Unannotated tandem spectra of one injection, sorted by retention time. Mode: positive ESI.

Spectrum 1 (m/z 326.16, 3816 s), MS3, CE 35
strong (>30%): 308.250
medium (5-30%): 193.244 294.301 211.118 183.049 174.977
weak (<5%): 248.536 182.014 197.411 280.161 266.177 210.366 129.300

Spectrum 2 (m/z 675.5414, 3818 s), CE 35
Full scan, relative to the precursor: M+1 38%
strong (>30%): 639.229 657.450
medium (5-30%): 471.398 616.304 436.096 425.306 309.298 658.521 427.484

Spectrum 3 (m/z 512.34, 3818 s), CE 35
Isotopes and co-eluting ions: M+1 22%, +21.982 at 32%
strong (>30%): 494.385
medium (5-30%): 184.059
weak (<5%): 479.175

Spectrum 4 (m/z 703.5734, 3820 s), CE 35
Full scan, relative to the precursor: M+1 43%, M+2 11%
strong (>30%): 685.531
medium (5-30%): 665.342
weak (<5%): 373.369 531.505 601.413 626.342 667.320 543.951 562.497 664.637 364.378 368.985 584.938 591.312 641.098

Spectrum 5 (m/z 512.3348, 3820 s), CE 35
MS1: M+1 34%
strong (>30%): 494.384
medium (5-30%): 183.980

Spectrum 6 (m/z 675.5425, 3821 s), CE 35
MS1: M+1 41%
strong (>30%): 639.240 657.349
medium (5-30%): 632.731 457.338
weak (<5%): 347.345 512.765 441.293 259.282 290.037 297.247 562.540 597.658 626.126 631.339

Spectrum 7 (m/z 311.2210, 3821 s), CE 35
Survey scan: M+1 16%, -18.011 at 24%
strong (>30%): 293.110 275.250
medium (5-30%): 172.887 257.155
weak (<5%): 171.060 239.191 253.208 154.891 283.118 153.010

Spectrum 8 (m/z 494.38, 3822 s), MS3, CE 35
strong (>30%): 311.431
medium (5-30%): 417.770 476.458 237.188 435.455 279.860 149.308 281.286 452.386 199.209
weak (<5%): 480.404

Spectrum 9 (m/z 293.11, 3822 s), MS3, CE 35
strong (>30%): 275.233
medium (5-30%): 257.249 265.455 165.072 171.009 237.136 185.036 233.434 193.140 93.012 152.980
weak (<5%): 249.074 168.995 191.065 95.063 189.220 239.265 211.291

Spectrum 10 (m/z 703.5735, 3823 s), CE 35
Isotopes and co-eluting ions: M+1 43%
strong (>30%): 685.484
medium (5-30%): 672.550 664.859
weak (<5%): 295.236 567.672 591.719 559.689

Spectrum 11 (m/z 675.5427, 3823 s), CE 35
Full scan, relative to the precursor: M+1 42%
strong (>30%): 657.081 639.128 661.049
medium (5-30%): 659.025 657.786 589.357 660.312 367.131 555.284

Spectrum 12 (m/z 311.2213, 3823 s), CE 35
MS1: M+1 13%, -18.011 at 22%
strong (>30%): 293.100
medium (5-30%): 275.121 172.825
weak (<5%): 257.244

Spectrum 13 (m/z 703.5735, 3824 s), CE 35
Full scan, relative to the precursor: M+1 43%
strong (>30%): 686.580 687.648 669.606
medium (5-30%): 448.501 642.413 515.767 453.143 627.627 678.893 485.285 469.048 565.466 568.415 616.703 383.391 563.417 480.147 651.800

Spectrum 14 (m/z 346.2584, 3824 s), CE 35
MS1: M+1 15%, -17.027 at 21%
strong (>30%): 153.134 328.859 287.072 311.020 310.059 275.327 328.095
medium (5-30%): 156.885 296.940 298.256 293.123 304.802 227.110 174.219 118.842 167.025 313.124 268.787

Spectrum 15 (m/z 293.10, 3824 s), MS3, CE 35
strong (>30%): 275.354
medium (5-30%): 239.005 257.306 247.260 138.924 134.908 146.897 197.186
weak (<5%): 188.880 93.268 167.065 235.303 177.233

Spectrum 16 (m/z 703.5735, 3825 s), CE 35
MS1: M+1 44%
strong (>30%): 686.578 685.578 548.267
medium (5-30%): 378.962 472.326 687.309 645.437 237.181
weak (<5%): 576.213

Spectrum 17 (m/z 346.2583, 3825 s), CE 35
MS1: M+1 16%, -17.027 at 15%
strong (>30%): 328.287 314.868 297.167 139.000 310.377 286.156
medium (5-30%): 332.244 172.950 291.262 329.214 251.166 301.011 275.273 287.290 180.956 293.289 175.190 311.251

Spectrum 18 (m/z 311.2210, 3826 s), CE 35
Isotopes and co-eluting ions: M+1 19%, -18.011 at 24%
strong (>30%): 293.098 275.143
medium (5-30%): 172.867 257.135
weak (<5%): 155.019 265.314 239.228 253.146

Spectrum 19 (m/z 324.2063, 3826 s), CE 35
strong (>30%): 268.136

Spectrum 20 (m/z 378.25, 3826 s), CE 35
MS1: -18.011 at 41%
strong (>30%): 359.348 360.257 361.232 342.937
medium (5-30%): 140.915 329.238 370.939 216.243 341.849 168.898 150.913 288.119 349.268 253.261 195.123 189.037 318.302 127.159

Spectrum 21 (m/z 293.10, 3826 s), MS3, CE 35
strong (>30%): 275.258
medium (5-30%): 257.275 171.015 215.075 251.182 217.143 197.132
weak (<5%): 239.116 221.132 137.173 273.138 183.319 179.198 175.000 249.127 121.050 133.140 207.287

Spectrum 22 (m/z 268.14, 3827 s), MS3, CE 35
strong (>30%): 212.133
medium (5-30%): 252.193

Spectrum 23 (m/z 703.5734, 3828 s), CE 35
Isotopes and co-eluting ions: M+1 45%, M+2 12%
strong (>30%): 685.504 686.648
medium (5-30%): 432.068 512.555 609.924 627.476 669.375 376.162 660.365 682.847
weak (<5%): 684.255 420.326 673.153 565.000 663.695

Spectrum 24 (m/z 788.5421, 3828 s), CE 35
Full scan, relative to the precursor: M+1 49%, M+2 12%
strong (>30%): 603.526
weak (<5%): 770.242 444.473

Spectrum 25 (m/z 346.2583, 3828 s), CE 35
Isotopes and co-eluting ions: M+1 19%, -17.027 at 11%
strong (>30%): 328.263 329.122
medium (5-30%): 268.967 253.272 164.922 153.157 212.940 178.979 279.035 297.066 223.193 154.893 256.105 199.066 291.183 270.781 315.019 160.971

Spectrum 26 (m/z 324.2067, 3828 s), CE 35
strong (>30%): 268.135
weak (<5%): 212.082

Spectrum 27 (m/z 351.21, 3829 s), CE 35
strong (>30%): 333.269 277.105
medium (5-30%): 281.156 323.274 175.006 235.022 221.045 195.050 185.180 238.240 309.818 239.199 291.127 288.997 164.954 169.139 225.157 263.147

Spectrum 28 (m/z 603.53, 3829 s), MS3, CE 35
strong (>30%): 265.299 529.568 341.541
medium (5-30%): 245.642 207.256 237.379 319.270 263.182 249.283 266.208 267.249 511.722

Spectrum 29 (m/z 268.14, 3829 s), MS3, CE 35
strong (>30%): 212.117
medium (5-30%): 252.162
weak (<5%): 184.085

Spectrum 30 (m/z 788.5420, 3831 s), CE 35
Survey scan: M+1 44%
strong (>30%): 603.564
weak (<5%): 770.540

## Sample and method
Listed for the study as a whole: food metagenome, blank sample
Instrument: LTQ-FT (Thermo Fisher Scientific)
Sample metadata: food: Bread; organism: food metagenome
Data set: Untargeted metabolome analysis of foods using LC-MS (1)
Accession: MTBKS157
